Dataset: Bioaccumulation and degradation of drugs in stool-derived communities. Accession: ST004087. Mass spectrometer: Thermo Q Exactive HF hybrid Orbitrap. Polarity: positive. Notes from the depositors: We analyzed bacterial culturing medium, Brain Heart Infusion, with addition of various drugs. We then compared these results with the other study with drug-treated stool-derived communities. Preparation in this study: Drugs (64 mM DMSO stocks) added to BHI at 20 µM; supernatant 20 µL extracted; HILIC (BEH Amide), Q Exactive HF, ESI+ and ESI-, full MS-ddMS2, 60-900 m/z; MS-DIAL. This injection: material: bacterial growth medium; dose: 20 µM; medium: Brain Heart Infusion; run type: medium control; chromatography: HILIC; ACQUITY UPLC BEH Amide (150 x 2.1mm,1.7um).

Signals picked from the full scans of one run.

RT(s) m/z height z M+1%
59 280.106 1.9e6 - -
59 200.092 1.1e6 - -
59 505.275 1.1e6 - -
59 265.001 9.2e5 - -
59 129.066 7.9e5 - -
59 60.537 7.3e5 - -
59 258.074 5.7e5 - -
59 485.277 4.9e5 - -
59 154.159 4.8e5 - -
59 306.027 4.7e5 - -
59 200.105 3.7e5 - -
59 249.144 3.6e5 - -
59 190.107 3.2e6 1 9
59 287.208 1.3e6 - -
59 455.122 5.3e5 - -
59 100.040 5.1e5 - -
59 173.092 4.9e5 - -
59 414.096 1.1e6 - -
59 224.118 9.4e5 - -
59 151.042 8.4e5 - -
59 269.150 7.3e5 - -
59 174.076 7.0e5 - -
59 483.293 6.5e5 - -
59 133.032 6.3e5 - -
59 164.074 6.0e5 - -
59 60.538 5.0e5 - -
59 470.170 4.0e5 - -
59 198.132 3.9e5 - -
60 144.102 9.3e5 - -
60 413.112 6.2e5 - -
60 233.059 6.0e5 - -
60 373.245 5.3e5 - -
60 291.228 4.8e5 - -
60 270.095 4.3e5 - -
60 87.100 4.0e5 - -
60 169.079 2.3e6 - -
60 85.040 1.3e6 - -
60 249.123 8.6e5 - -
60 434.245 6.2e5 - -
60 228.123 6.1e5 - -
